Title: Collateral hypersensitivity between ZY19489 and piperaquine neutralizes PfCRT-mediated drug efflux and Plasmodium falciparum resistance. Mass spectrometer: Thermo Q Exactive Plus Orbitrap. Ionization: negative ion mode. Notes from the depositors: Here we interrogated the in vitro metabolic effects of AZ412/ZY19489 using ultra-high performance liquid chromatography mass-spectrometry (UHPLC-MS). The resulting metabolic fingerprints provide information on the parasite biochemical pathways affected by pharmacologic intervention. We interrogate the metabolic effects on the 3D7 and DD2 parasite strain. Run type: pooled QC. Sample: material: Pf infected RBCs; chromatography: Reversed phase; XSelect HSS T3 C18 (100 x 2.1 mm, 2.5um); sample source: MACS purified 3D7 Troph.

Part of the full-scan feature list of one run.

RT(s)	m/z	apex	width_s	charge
1203	295.240	1.7e5	10	-
1203	291.161	1.7e5	10	-
1203	331.241	9.6e4	6	-
1203	358.317	7.2e4	6	-
1203	464.323	6.8e4	9	-
1203	403.245	6.8e4	3	-
1203	348.267	5.9e4	10	-
1203	402.307	5.8e4	15	-
1203	372.252	5.6e4	3	-
1203	527.445	5.4e4	6	-
1204	359.212	1.7e5	6	-
1204	391.262	1.2e5	46	-
1204	467.387	6.9e4	5	-
1204	298.240	6.7e4	20	-
1204	309.256	6.6e4	6	-
1204	418.262	6.4e4	22	-
1204	361.209	6.3e4	5	-
1205	283.240	3.1e5	6	-
1205	400.291	1.6e5	13	-
1205	386.293	1.2e5	5	-
1205	403.262	1.1e5	13	-
1205	422.257	9.6e4	17	-
1205	390.262	9.0e4	5	-
1205	290.177	6.9e4	11	-
1205	405.291	6.4e4	3	-
1205	424.328	5.2e4	7	-
1205	484.377	4.0e5	6	1
1205	362.235	2.0e5	6	-
1205	319.217	1.6e5	6	-
1205	253.193	9.8e4	8	-
1205	350.283	8.6e4	6	-
1205	393.350	7.7e4	6	-
1205	439.242	6.4e4	2	-
1205	416.278	6.2e4	6	-
1205	264.211	5.3e4	3	-
1206	408.277	2.9e5	7	1
1206	527.435	2.8e5	4	1
1206	489.215	2.6e5	6	1
1206	490.367	1.3e5	5	-
1206	417.278	9.3e4	66	-
1206	398.212	8.9e4	5	-
1206	293.144	8.7e4	4	-
1206	426.300	7.2e4	17	-
1206	494.398	6.9e4	16	-
1206	410.304	6.7e4	19	-
1206	470.362	6.1e4	9	-
1206	385.345	5.7e4	6	-
1206	424.356	5.5e4	3	-
1206	299.191	5.4e5	6	1
1206	432.869	4.6e5	5	-
1206	492.891	4.3e5	5	-
1206	250.146	2.5e5	9	-
1206	318.906	2.2e5	5	-
1206	466.849	2.0e5	5	-
1206	464.852	1.9e5	5	-
1206	470.398	1.7e5	7	-
1206	316.909	1.7e5	5	-
1206	434.866	1.2e5	4	-
1206	474.881	1.2e5	5	-
1206	320.903	1.1e5	4	-
1206	476.878	1.1e5	4	-
1206	468.846	1.1e5	5	-
1206	429.327	1.0e5	6	-
1206	462.855	9.5e4	5	-
1206	494.888	9.4e4	4	-
1206	460.333	8.4e4	5	-
1206	438.246	7.6e4	3	-
1206	560.827	7.0e4	3	-
1206	408.260	6.5e4	3	-
1206	472.884	6.3e4	3	-
1206	440.359	6.2e4	4	-
1207	425.340	4.2e5	7	1
1207	441.299	3.0e5	9	1
1207	451.283	1.4e5	26	-
1207	333.196	1.2e5	5	-
1207	318.230	1.1e5	6	-
1207	305.050	1.1e5	37	-
1207	255.198	7.7e4	19	-
1207	413.276	5.7e4	9	-
1207	531.365	5.6e4	4	-
1207	387.252	5.6e4	5	-
1207	404.247	5.5e4	4	-
1207	491.871	5.5e4	3	-
1207	315.267	5.5e4	5	-
1207	277.051	5.2e4	7	-
1208	346.242	1.0e5	3	-
1208	402.266	1.0e5	12	-
1208	635.551	9.0e4	3	-
1208	548.445	8.8e4	4	-
1208	393.272	6.5e4	12	-
1208	437.267	6.2e4	36	-
1208	267.217	6.1e4	9	-
1208	404.282	4.3e5	5	1
1208	515.333	2.4e5	6	1
1208	390.249	2.1e5	6	-
1208	514.337	1.1e5	5	-
1208	389.253	1.1e5	5	-
1208	355.270	7.5e4	6	-
1208	486.429	6.9e4	5	-
1208	364.262	6.4e4	9	-
1208	366.278	6.2e4	10	-
1208	492.382	5.6e4	3	-
1209	347.235	3.6e5	6	1
1209	265.182	2.6e5	5	-
1209	334.181	1.2e5	6	-
1209	920.426	1.2e5	5	-
1209	307.043	8.9e4	36	-
1209	448.309	8.1e4	3	-
1209	254.250	7.1e4	4	-
1209	440.259	5.6e4	3	-
1209	373.245	5.6e4	4	-
1209	304.054	5.2e4	16	-
1209	477.354	2.7e5	6	1
1209	301.206	1.9e5	5	-
1209	403.239	1.8e5	8	-
1209	476.358	1.4e5	5	-
1209	380.330	9.0e4	5	-
1209	303.203	6.9e4	3	-
1209	375.261	6.7e4	3	-
1209	304.193	5.8e4	23	-
1209	473.287	5.5e4	4	-
1210	279.209	4.5e5	8	1
1210	262.182	2.2e5	11	-
1210	373.264	1.9e5	6	-
1210	413.268	1.5e5	26	-
1210	320.308	1.3e5	6	-
1210	375.252	9.6e4	7	-
1210	567.440	8.4e4	5	-
1210	257.177	7.9e4	4	-
1210	416.303	7.1e4	8	-
1210	534.393	6.3e4	3	-
1210	498.292	6.2e4	3	-
1210	386.212	5.9e4	5	-
1210	384.297	5.5e4	4	-
1210	455.315	1.8e5	44	1
1210	654.545	1.3e5	4	-
1210	304.170	1.3e5	4	-
1210	480.419	1.3e5	5	-
1210	336.275	1.0e5	14	-
1210	313.080	7.5e4	3	-
1210	491.315	6.7e4	44	-
1210	495.310	6.4e4	21	-
1211	509.361	1.6e5	7	-
1211	376.251	1.1e5	14	-
1211	351.207	1.0e5	5	-
1211	407.330	9.9e4	16	-
1211	317.141	7.3e4	3	-
1211	526.388	6.4e4	5	-
1211	415.356	6.1e4	12	-
1211	395.329	6.0e4	10	-
1212	466.375	8.8e4	4	-
1212	362.231	8.3e4	5	-
1212	369.314	6.6e4	3	-
1212	388.234	5.8e4	6	-
1212	491.387	5.4e4	4	-
1212	425.260	5.2e4	4	-
1212	288.219	3.4e5	6	1
1212	295.240	1.6e5	6	-
1212	616.546	1.4e5	8	1
1212	269.213	1.1e5	9	-
1212	344.201	9.2e4	5	-
1212	331.217	9.1e4	4	-
1212	276.198	8.3e4	5	-
1212	333.233	8.2e4	13	-
1212	420.325	8.0e4	13	-
1212	447.289	6.8e4	70	-
1212	394.244	6.2e4	3	-
1212	436.320	5.8e4	12	-
1212	430.283	5.8e4	12	-
1213	439.356	3.2e5	8	1
1213	372.288	2.9e5	6	1
1213	335.235	2.2e5	8	-
1213	351.303	1.6e5	5	-
1213	431.293	1.3e5	7	-
1213	455.424	1.0e5	12	-
1213	349.288	5.7e4	13	-
1213	320.201	3.8e5	9	1
1213	439.275	1.8e5	6	-
1213	258.198	1.2e5	5	-
1213	571.168	1.1e5	4	-
1213	334.217	9.8e4	5	-
1213	350.218	9.5e4	5	-
1213	356.265	8.6e4	16	-
1213	341.319	7.7e4	13	-
1213	360.220	7.4e4	51	-
1213	432.278	6.0e4	3	-
1213	455.278	6.0e4	6	-
1213	308.201	5.8e4	3	-
1213	332.201	5.8e4	2	-
1213	426.288	5.7e4	8	-
1213	327.219	5.2e4	3	-
1214	489.277	8.0e4	4	-
1214	441.272	5.9e4	3	-
1214	428.278	5.4e4	4	-
1214	264.198	4.5e5	10	1
1214	365.282	4.1e5	9	1
1214	266.177	2.4e5	14	-
1214	263.166	1.9e5	6	-
1214	403.256	1.2e5	6	-
1214	511.377	7.9e4	13	-
